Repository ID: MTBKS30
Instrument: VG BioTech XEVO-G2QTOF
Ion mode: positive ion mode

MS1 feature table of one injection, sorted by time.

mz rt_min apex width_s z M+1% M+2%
89.058 2.60 1.6e2 4 - - -
985.352 2.60 1.4e2 3 - - -
303.131 2.61 5.3e2 2 - - -
486.229 2.61 2.7e2 2 - - -
115.075 2.61 2.0e2 2 - - -
171.990 2.61 1.9e2 2 - - -
501.135 2.62 4.8e2 7 - - -
346.144 2.62 2.5e2 5 - - -
311.128 2.62 2.5e2 4 - - -
261.060 2.62 2.4e2 4 - - -
345.125 2.62 2.3e2 10 - - -
147.081 2.62 2.2e2 6 - - -
484.203 2.62 2.1e2 15 - - -
328.125 2.62 1.4e2 8 - - -
307.084 2.62 1.2e2 3 - - -
295.080 2.63 3.0e2 7 - - -
500.142 2.63 2.3e2 6 - - -
145.086 2.63 2.0e2 3 - - -
516.130 2.63 1.7e2 5 - - -
179.038 2.63 1.7e2 7 - - -
163.058 2.64 1.5e2 24 - - -
735.657 2.68 4.9e2 19 - - -
167.069 2.68 4.6e2 14 - - -
179.068 2.68 3.6e2 5 - - -
165.090 2.68 3.5e2 8 - - -
533.128 2.68 3.4e2 12 - - -
225.141 2.68 2.9e2 13 - - -
172.095 2.68 2.8e2 6 - - -
725.194 2.68 2.0e2 18 - - -
334.141 2.68 1.8e2 7 - - -
206.120 2.68 1.7e2 7 - - -
151.073 2.70 2.5e2 4 - - -
727.201 2.72 4.2e2 14 - - -
147.043 2.72 2.3e2 9 - - -
169.975 2.72 1.5e2 11 - - -
151.039 2.72 1.2e2 9 - - -
1089.252 2.74 5.6e2 12 2 101 -
320.169 2.74 4.2e2 9 - - -
1091.761 2.74 4.0e2 10 - - -
1420.411 2.74 3.2e2 13 - - -
721.680 2.74 2.7e2 13 - - -
763.100 2.74 2.3e2 8 - - -
718.133 2.74 2.3e2 14 - - -
514.173 2.74 1.8e2 8 - - -
449.121 2.74 1.4e2 13 - - -
712.203 2.77 5.8e2 7 - - -
809.124 2.77 5.4e2 8 - - -
619.255 2.77 5.3e2 7 - - -
158.116 2.77 4.7e2 10 - - -
754.260 2.77 4.5e2 10 - - -
157.047 2.77 4.0e2 12 - - -
382.059 2.77 3.9e2 7 - - -
500.129 2.77 3.1e2 12 - - -
537.157 2.77 2.3e2 9 - - -
1442.827 2.77 2.1e2 12 2 112 -
537.176 2.77 1.7e2 9 - - -
806.129 2.77 1.6e2 7 - - -
175.061 2.81 4.8e2 15 - - -
346.150 2.81 3.3e2 16 - - -
158.120 2.81 2.9e2 10 - - -
483.203 2.81 2.3e2 13 - - -
663.185 2.81 2.1e2 13 - - -
121.064 2.81 1.8e2 10 - - -
661.193 2.83 4.0e2 13 - - -
889.243 2.83 3.4e2 15 - - -
371.097 2.83 2.5e2 20 - - -
531.120 2.83 2.3e2 15 - - -
353.085 2.83 2.1e2 13 - - -
720.186 2.83 2.1e2 14 - - -
182.986 2.83 2.1e2 16 - - -
694.196 2.83 1.9e2 14 - - -
127.076 2.83 1.4e2 29 - - -
1416.361 2.85 6.2e2 16 - - -
516.134 2.85 5.2e2 12 - - -
448.114 2.85 4.7e2 13 - - -
1091.271 2.85 2.6e2 22 - - -
745.133 2.85 1.7e2 12 - - -
328.116 2.85 1.6e2 15 - - -
481.182 2.85 1.6e2 15 - - -
454.173 2.87 4.7e2 13 - - -
469.117 2.87 2.6e2 16 - - -
1413.348 2.87 2.5e2 10 1 67 -
499.109 2.87 2.4e2 15 - - -
723.183 2.87 1.7e2 9 - - -
125.058 2.89 2.3e2 11 - - -
182.079 2.89 1.3e2 12 - - -
189.091 2.94 6.0e2 5 - - -
193.072 2.96 4.7e2 10 - - -
666.228 2.96 3.2e2 10 - - -
167.104 2.96 2.7e2 10 - - -
241.142 2.96 1.8e2 17 - - -
684.237 2.96 1.8e2 7 - - -
325.116 2.96 1.2e2 10 - - -
223.135 2.98 4.8e2 14 - - -
323.123 2.98 4.7e2 8 - - -
497.108 2.98 1.4e2 14 - - -
147.043 3.00 5.9e2 10 - - -
518.133 3.00 5.7e2 11 - - -
660.155 3.00 4.4e2 9 - - -
353.084 3.00 3.9e2 8 - - -
518.156 3.00 2.9e2 8 - - -
513.106 3.00 1.8e2 17 - - -
501.161 3.00 1.5e2 17 - - -
243.066 3.00 1.4e2 9 - - -
318.156 3.02 6.4e2 6 - - -
499.135 3.02 5.0e2 8 - - -
153.128 3.02 2.9e2 22 - - -
110.020 3.02 2.4e2 9 - - -
1063.323 3.02 1.3e2 9 - - -
301.038 3.06 4.2e2 8 - - -
135.044 3.08 6.1e2 7 - - -
191.139 3.08 2.3e2 15 - - -
404.201 3.08 1.9e2 13 - - -
663.194 3.10 3.5e2 13 - - -
914.206 3.10 2.3e2 5 - - -
523.723 3.12 2.3e2 7 - - -
228.159 3.12 1.9e2 7 - - -
242.136 3.12 1.6e2 12 - - -
1063.290 3.14 6.4e2 15 1 26 -
171.102 3.14 4.9e2 5 - - -
723.195 3.14 1.6e2 17 - - -
597.193 3.18 4.1e2 7 - - -
663.214 3.18 3.7e2 15 - - -
181.085 3.18 3.6e2 18 - - -
388.202 3.18 1.7e2 7 - - -
853.212 3.18 1.7e2 11 - - -
227.163 3.20 5.5e2 7 - - -
444.172 3.20 3.0e2 11 - - -
666.215 3.20 2.4e2 12 - - -
620.259 3.20 2.1e2 12 - - -
871.225 3.21 5.5e2 19 - - -
330.477 3.21 4.8e2 6 - - -
158.002 3.21 3.1e2 8 - - -
339.104 3.21 2.7e2 10 - - -
273.069 3.21 2.6e2 11 - - -
343.077 3.21 2.6e2 12 - - -
131.086 3.21 2.5e2 7 - - -
440.154 3.23 5.9e2 9 - - -
549.255 3.23 4.9e2 13 - - -
596.193 3.23 2.3e2 7 - - -
182.982 3.23 2.1e2 11 - - -
757.223 3.23 1.7e2 12 - - -
664.190 3.23 1.6e2 8 - - -
111.018 3.23 1.4e2 9 - - -
684.248 3.25 4.5e2 8 - - -
416.703 3.25 3.1e2 3 - - -
447.109 3.25 3.0e2 7 - - -
110.019 3.25 2.2e2 6 - - -
155.104 3.25 1.6e2 26 - - -
375.146 3.26 4.0e2 14 - - -
259.082 3.26 3.4e2 5 - - -
517.139 3.26 3.2e2 16 - - -
691.175 3.26 2.6e2 8 - - -
425.145 3.26 2.3e2 12 - - -
219.134 3.26 1.3e2 14 - - -
134.062 3.30 2.6e2 7 - - -
311.129 3.30 2.5e2 7 - - -
163.061 3.30 2.5e2 6 - - -
179.069 3.30 2.3e2 7 - - -
341.143 3.30 2.3e2 11 - - -
171.138 3.30 1.9e2 6 - - -
145.049 3.32 5.7e2 5 - - -
427.140 3.32 4.4e2 8 - - -
434.236 3.32 4.0e2 11 - - -
167.105 3.32 3.6e2 31 - - -
158.005 3.32 2.6e2 9 - - -
872.227 3.32 2.1e2 17 - - -
505.177 3.32 1.7e2 5 - - -
163.074 3.33 5.6e2 12 - - -
193.086 3.33 5.2e2 8 - - -
344.148 3.33 3.9e2 5 - - -
432.184 3.33 3.3e2 8 - - -
199.135 3.33 2.7e2 11 - - -
550.266 3.33 2.7e2 5 - - -
391.078 3.33 2.0e2 7 - - -
501.153 3.33 1.9e2 14 - - -
181.126 3.33 1.9e2 12 - - -
343.086 3.33 1.8e2 9 - - -
330.128 3.33 1.7e2 12 - - -
663.204 3.36 5.1e2 8 - - -
871.235 3.36 4.9e2 25 - - -
137.059 3.36 3.2e2 11 - - -
694.204 3.36 2.9e2 9 - - -
181.118 3.36 1.9e2 9 - - -
157.053 3.38 3.0e2 6 - - -
595.274 3.38 2.5e2 7 - - -
515.119 3.38 1.9e2 21 - - -
470.149 3.40 4.4e2 6 - - -
395.062 3.40 3.2e2 8 - - -
139.039 3.40 2.8e2 5 - - -
492.163 3.40 2.4e2 9 - - -
341.128 3.44 5.4e2 9 - - -
175.073 3.44 2.8e2 11 - - -
490.175 3.44 2.7e2 12 - - -
223.131 3.44 2.7e2 14 - - -
227.162 3.46 5.3e2 20 - - -
652.249 3.46 2.2e2 9 - - -
127.111 3.46 1.4e2 11 - - -
421.150 3.48 4.7e2 12 - - -
123.116 3.48 4.5e2 7 - - -
